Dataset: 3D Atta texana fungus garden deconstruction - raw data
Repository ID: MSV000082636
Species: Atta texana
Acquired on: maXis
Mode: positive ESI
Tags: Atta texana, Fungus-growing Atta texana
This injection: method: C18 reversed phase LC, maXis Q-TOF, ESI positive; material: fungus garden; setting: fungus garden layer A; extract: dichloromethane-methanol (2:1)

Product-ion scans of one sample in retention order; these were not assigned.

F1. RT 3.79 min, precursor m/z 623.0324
strong (>30%): 623.0316 558.0165 540.0051 477.9885
medium (5-30%): 541.0067 475.9924 457.9827 455.9858 415.9713 413.9759 393.9688 351.9587 331.9515 289.9432
weak (<5%): 559.0184 478.9842 395.9644 391.9724 373.9629 353.9555 352.9431 333.9477 329.9572 291.9348 290.9263 287.9450 269.9355 125.9883

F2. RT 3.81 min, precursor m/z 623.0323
strong (>30%): 623.0317 558.0161 540.0056 477.9878
medium (5-30%): 541.0089 475.9932 457.9808 455.9868 415.9713 413.9762 393.9689 351.9597 331.9517 289.9414
weak (<5%): 559.0176 478.9828 391.9729 373.9627 353.9527 352.9413 333.9475 290.9286 287.9465

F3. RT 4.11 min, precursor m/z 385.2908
strong (>30%): 385.2911
medium (5-30%): 383.2816 383.2353 347.2545 273.1277 257.1179 233.1528 212.1594 205.1196 205.0835 201.1592 197.0809 190.0814 187.1468 184.1097 180.0623 179.1052 179.0837 173.1345 173.0924 171.1135 171.0782 169.1170 168.0835 161.1278 148.0869 147.1162 145.0977 145.0585 133.0963 131.0832 125.0943 121.0953 119.0838 107.0797 105.0665

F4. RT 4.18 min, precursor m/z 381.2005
strong (>30%): 222.1107 166.0479
medium (5-30%): 223.1139 204.1000 180.0639

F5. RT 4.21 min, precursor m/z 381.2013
strong (>30%): 222.1097
medium (5-30%): 379.2431 379.2089 223.1127 204.0983 180.0637 166.0479 147.1159
weak (<5%): 315.1964 195.0986 181.0642 136.0729 131.0813

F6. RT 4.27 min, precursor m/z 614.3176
strong (>30%): 288.1801 270.1709
medium (5-30%): 614.3152 612.3417 611.3491 584.2695 309.1677 289.1854 288.1400 271.1687 270.1386 257.1270 160.0601 137.0941
weak (<5%): 582.2888 558.0235 497.2044 496.2589 325.1227 323.1553 284.1480 283.1684 283.1089 249.0987 237.1197 232.1147 221.1499 215.0643 186.1102 185.1285 183.0985 169.1145 165.0897 159.1099 151.1098 125.0580

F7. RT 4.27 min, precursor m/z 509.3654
strong (>30%): 507.2867 506.2802 506.2414 489.2318 293.2840 275.2741 256.0958 217.1201 204.0989 175.1440 175.1083 173.1266 153.0877 149.1312 137.1291 135.1110 121.0977 109.0997 107.0831 95.0796
medium (5-30%): 489.2783 279.1352 267.1641 253.1021 243.1364 211.1494 209.1312 205.0842 189.1199 173.0934 171.0740 163.1066 153.1261 147.1156 137.0927 123.1146

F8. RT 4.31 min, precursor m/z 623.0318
strong (>30%): 623.0297 558.0142 540.0039 477.9867
medium (5-30%): 541.0073 478.9879 475.9907 457.9817 455.9850 415.9698 413.9741 393.9674 373.9614 351.9564 331.9501 290.9233 289.9402 269.9334
weak (<5%): 559.0170 416.9589 395.9634 391.9724 353.9557 352.9419 333.9462 329.9557 311.9440 291.9358 287.9446 274.9285 125.9882

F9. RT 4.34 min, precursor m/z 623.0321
strong (>30%): 623.0308 558.0153 540.0048 477.9876
medium (5-30%): 541.0082 475.9922 457.9835 455.9866 415.9713 413.9750 393.9694 373.9630 353.9551 351.9577 331.9527 289.9414 287.9487
weak (<5%): 559.0181 478.9876 411.9803 395.9669 333.9489 311.9463 291.9370 290.9262 274.9300 269.9355

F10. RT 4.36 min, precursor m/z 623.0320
strong (>30%): 623.0322 558.0167 540.0060 477.9888
medium (5-30%): 559.0207 541.0093 475.9936 457.9828 455.9864 415.9715 413.9753 393.9698 373.9634 353.9540 351.9581 331.9520 291.9379 289.9425
weak (<5%): 478.9898 395.9651 391.9755 352.9449 333.9479 329.9552 290.9270 287.9451 269.9352 245.9360

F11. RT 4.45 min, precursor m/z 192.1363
strong (>30%): 119.0471
medium (5-30%): 192.1344 120.0514 109.0624
weak (<5%): 118.0638 110.0653

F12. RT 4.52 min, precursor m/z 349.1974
strong (>30%): 349.1967
medium (5-30%): 347.2267 333.2034 316.1841 308.2198 290.2063 280.2202 234.1474 221.1128 218.1138 211.1434 195.1016 189.1247 185.1276 177.0878 175.1085 161.1310 159.1157 157.0999 154.0846 149.1331 147.1107 136.1109 135.1129 133.0980 131.0822 125.0547 123.0801 121.0941 121.0630 119.0816 117.0691 109.0968 107.0848
weak (<5%): 330.0745 152.0550

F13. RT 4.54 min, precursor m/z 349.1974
strong (>30%): 349.1964
medium (5-30%): 347.1858 331.1873 329.2563 308.2217 302.1654 290.2121 273.1773 272.1650 261.0382 251.1608 244.2050 235.1607 225.1669 221.1156 209.0433 201.1615 197.0656 187.1460 175.1043 173.1335 159.1186 153.0084 150.1273 145.0994 144.0863 143.0850 136.0877 135.0793 133.1001 129.0642 123.1346 119.0823 111.1105 105.0682 104.9692

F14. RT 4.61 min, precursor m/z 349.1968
strong (>30%): 349.1965
medium (5-30%): 347.2160 347.1841 343.1689 319.1931 299.1136 294.2051 293.2248 285.1015 251.1993 251.1223 247.0842 238.1459 228.0997 209.0521 195.1147 189.1654 173.1343 173.0772 161.0909 159.1136 158.0955 149.0968 147.1113 143.0825 133.0564 123.0493 121.0931 119.0876 111.0791 109.0985 101.0603
weak (<5%): 243.2072 203.0515 176.1532 132.0871

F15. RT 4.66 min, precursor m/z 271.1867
strong (>30%): 271.1854
medium (5-30%): 269.0562 252.1862 233.1311 225.1580 213.0969 195.0122 191.0171 181.0948 173.1272 169.0657 161.1348 160.0839 149.0975 135.1169 131.0823 121.0982 119.0855 105.0644
weak (<5%): 255.1023 236.1492 219.0092 217.1532 207.0117 199.0614 191.1745 174.1330 147.0930 118.0645

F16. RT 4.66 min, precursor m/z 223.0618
strong (>30%): 209.0103 208.0333 207.0273 190.9987
medium (5-30%): 214.9814 213.0042 210.0515 203.0542 196.9745 193.0376 191.9982 191.0557 189.0189 175.1190 175.0284 174.9800 172.0916 171.0252 170.9579 169.0328 165.0934 164.9828 156.0877 155.0844 153.1415 152.1428 150.0227 149.0537 143.0498 128.0416 127.0101 124.0791 120.0775 109.0646 107.0484 103.0533

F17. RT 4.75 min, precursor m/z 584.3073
strong (>30%): 288.1802
medium (5-30%): 584.3071 289.1825 270.1698 178.0701 160.0590
weak (<5%): 271.1731

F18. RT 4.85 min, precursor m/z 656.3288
strong (>30%): 288.1803
medium (5-30%): 656.3304 289.1830 270.1693 160.0581
weak (<5%): 456.2240 271.1738 178.0690

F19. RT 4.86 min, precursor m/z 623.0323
strong (>30%): 623.0311 558.0168 540.0053 477.9883
medium (5-30%): 541.0079 475.9928 457.9814 455.9859 415.9716 413.9756 393.9699 351.9583 331.9520 289.9423
weak (<5%): 478.9893 411.9809 395.9673 373.9622 353.9529 333.9476 291.9381 290.9258 287.9450 269.9350

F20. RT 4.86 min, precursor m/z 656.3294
strong (>30%): 288.1801
medium (5-30%): 656.3273 289.1826 270.1707 178.0692 160.0584
weak (<5%): 456.2223 349.1943 271.1733

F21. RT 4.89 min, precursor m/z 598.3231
strong (>30%): 302.1959
medium (5-30%): 598.3224 303.1986 284.1854 174.0713
weak (<5%): 398.2200 285.1842 233.1160 192.0807

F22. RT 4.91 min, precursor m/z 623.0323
strong (>30%): 623.0314 558.0157 540.0057 477.9887
medium (5-30%): 541.0083 475.9944 457.9814 455.9869 415.9714 413.9763 395.9648 393.9692 351.9592 331.9527 289.9425
weak (<5%): 559.0170 478.9852 373.9632 353.9558 329.9565 291.9371 290.9246 287.9458 125.9890

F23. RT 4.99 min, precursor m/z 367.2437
strong (>30%): 367.2451
medium (5-30%): 365.2336 365.1906 349.2328 341.1344 323.2536 313.2666 308.2000 281.1714 250.1207 225.0595 223.1524 221.1568 211.0679 209.1359 208.1319 201.1670 196.1076 195.0967 194.1141 185.0990 184.9879 182.1020 177.1329 175.1078 169.1085 159.1167 159.0845 149.0885 147.1206 145.0992 138.0288 131.0712 119.0856 109.0994 107.0828

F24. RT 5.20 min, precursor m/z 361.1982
strong (>30%): 270.0615 257.0548
medium (5-30%): 361.1980 271.0670 258.0582 230.0431 229.0615
weak (<5%): 344.0905 332.0893 272.0628 270.1193 242.0425 189.1177 183.1190 111.0800 105.0693

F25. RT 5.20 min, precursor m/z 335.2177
strong (>30%): 335.2158
medium (5-30%): 333.1903 333.1576 317.2080 263.0545 253.1830 217.0654 211.1142 159.1149 135.1132 131.0806 123.1142 121.0991
weak (<5%): 316.3089 294.1496 293.2023 261.1227 261.0531 250.1751 243.0832 230.1396 225.1264 213.1598 202.1092 195.1008 191.1433 183.1050 173.1258 151.1078 149.0219 147.1106 137.1310 129.0710 124.0820 109.1031 107.0797

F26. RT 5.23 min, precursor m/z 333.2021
strong (>30%): 333.2011
medium (5-30%): 331.1929 293.1506 247.1328 242.1358 241.1572 229.0803 227.1788 217.1937 201.1658 159.1140 157.1010 133.0971 131.0817 125.0909 123.0740 121.0968 119.0812 107.0809 101.0975 99.0396 95.0825
weak (<5%): 253.0957 243.0938 241.0713 230.0901 190.1140 189.1634 189.1255 185.1335 181.1403 170.0879 161.1293 147.1165 134.1052 109.0958

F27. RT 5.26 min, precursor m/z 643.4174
strong (>30%): 333.2022
medium (5-30%): 335.2162 334.2072
weak (<5%): 336.2188

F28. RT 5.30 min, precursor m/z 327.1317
strong (>30%): 284.0777 269.0531
medium (5-30%): 327.1351 285.0807 271.0697 270.0634 257.0531 245.0635 244.0577 243.0502 225.1129 199.0612 135.1150
weak (<5%): 300.1214 283.0692 272.0754 229.0661 229.0341 227.0497 226.0499 221.1502 198.0549 159.1128 151.1080 121.0979 105.0639 95.0859

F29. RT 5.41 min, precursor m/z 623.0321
strong (>30%): 623.0315 558.0156 540.0054 477.9882
medium (5-30%): 541.0095 475.9936 457.9822 455.9874 415.9708 413.9747 393.9689 351.9583 331.9517 289.9412
weak (<5%): 559.0201 478.9843 416.9608 395.9645 373.9623 371.9648 353.9531 352.9423 349.9630 333.9478 329.9559 311.9457 291.9384 290.9254 287.9456 269.9371 125.9896

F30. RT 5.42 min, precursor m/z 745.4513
strong (>30%): 191.1772
medium (5-30%): 495.3484 438.1972 437.1928 436.3284 435.3250 408.3311 407.3261 389.3193 245.1500 231.1370 217.1555 205.1907 203.1768 202.1659 201.1609 199.1447 192.1821 189.1602 187.1436 185.1294 173.1313 161.1295 121.0990
weak (<5%): 467.3520 417.3135 219.1335 215.1776 213.1622 205.1564 175.1466 159.1167 135.1157 133.1000 119.0845 109.0999

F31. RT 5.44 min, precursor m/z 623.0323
strong (>30%): 623.0325 558.0166 540.0068 477.9892
medium (5-30%): 541.0104 475.9933 457.9820 455.9877 415.9712 413.9756 393.9692 351.9599 331.9523 289.9414
weak (<5%): 478.9917 395.9652 373.9618 353.9535 333.9481 329.9575 291.9357 290.9251 287.9445

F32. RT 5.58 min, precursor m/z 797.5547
strong (>30%): 407.3323 337.0993 336.2224 335.2167
medium (5-30%): 795.4377 487.2080 486.2984 482.3382 481.3243 479.2646 469.2975 453.3343 426.3397 425.3441 408.3291 408.2112 357.2039 338.1145 338.0935 331.1849 318.2996 309.2040 245.1505 227.1768 217.1583 204.1810 203.1776 201.1619 199.1483 191.1776 183.1108 181.1226 173.1143 155.1147 137.0934 113.0952

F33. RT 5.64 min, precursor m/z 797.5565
strong (>30%): 435.3231 425.3378 408.3328 407.3284 245.1509 203.1765 199.1460 191.1765 185.1318 155.1037 137.0935 113.0939 109.0987
medium (5-30%): 454.3395 453.3355 426.3411 409.3423 389.3184 333.2009 227.1778 219.1713 217.1554 207.1708 205.1933 205.1566 201.1601 200.1496 189.1620 187.1450 175.1461 173.1166 163.1444 159.1153 145.0986 135.1141 95.0825

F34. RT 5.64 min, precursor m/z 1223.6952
strong (>30%): 779.5455 607.4365 453.3342 425.3405 408.3322 407.3294 389.3192 327.2146 295.1008 173.1148
medium (5-30%): 798.5580 797.5557 780.5503 761.5328 625.4447 608.4406 597.4503 590.4258 589.4255 561.4287 454.3374 436.3253 435.3248 426.3423 409.3415 390.3233 309.2038 269.1366 265.0896 247.0791 229.0695 199.1465 191.1768 155.1043 137.0945 113.0934

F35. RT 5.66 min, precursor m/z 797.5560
strong (>30%): 425.3392 408.3327 407.3289 245.1516 203.1764 199.1456 191.1767 173.1150 155.1036 137.0928 113.0934 109.0983
medium (5-30%): 454.3363 453.3335 436.3268 435.3239 426.3437 409.3429 389.3193 227.1785 219.1727 217.1558 207.1710 205.1555 201.1615 200.1491 192.1804 189.1609 187.1454 185.1300 171.1141 161.1292 159.1144 135.1139 133.0975 95.0828

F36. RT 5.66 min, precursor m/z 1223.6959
strong (>30%): 797.5532 779.5452 607.4346 453.3350 435.3228 425.3401 408.3325 407.3296 389.3199 327.2153 295.1013 265.0905 173.1151 155.1040
medium (5-30%): 798.5566 780.5486 761.5364 625.4460 608.4376 589.4244 561.4298 471.3470 454.3386 426.3439 409.3407 390.3228 328.2180 309.2054 269.1363 247.0800 229.0686 211.0584 191.1769 163.0578 137.0935 113.0938

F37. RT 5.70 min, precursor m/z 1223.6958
strong (>30%): 607.4347 454.3361 453.3356 435.3242 425.3396 408.3364 407.3286 389.3177 327.2142 295.1031 199.1450 191.1776 173.1149 155.1040 137.0936 113.0932
medium (5-30%): 590.4257 589.4172 426.3432 409.3424 391.3304 390.3194 309.2024 269.1351 265.0905 259.0797 245.1518 241.0688 211.0574 201.1590 189.1627 183.1141 159.1131 115.0381 109.0998 97.0241

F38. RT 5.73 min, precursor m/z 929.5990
strong (>30%): 539.3726 407.3321 245.1521 199.1460 191.1767 173.1165 155.1046 137.0938 113.0939 109.0993
medium (5-30%): 589.4278 557.3799 540.3759 454.3405 453.3364 436.3280 435.3240 425.3393 409.3460 408.3307 389.3180 309.2035 227.1797 219.1726 217.1922 217.1584 205.1579 203.1768 201.1613 192.1815 189.1620 187.1460 185.1301 183.1142 159.1139 95.0827

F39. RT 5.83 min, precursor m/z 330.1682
strong (>30%): 293.2083
medium (5-30%): 314.3058 296.2874 294.2096 284.2928 278.2815 274.1039 268.2944 266.2816 256.0995 255.0785 153.0355 149.1275 149.0948 145.0957 119.0825 107.0837 95.0811
weak (<5%): 311.1852 277.2215 275.1991 275.1060 229.0892 215.0386 214.0366 193.1405 183.1333 175.1149 152.0311 147.1299 137.0794 125.0893 123.0744 111.1134 109.1023 103.0556

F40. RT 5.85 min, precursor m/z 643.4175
strong (>30%): 333.2018
medium (5-30%): 334.2074 331.1878
weak (<5%): 313.1777
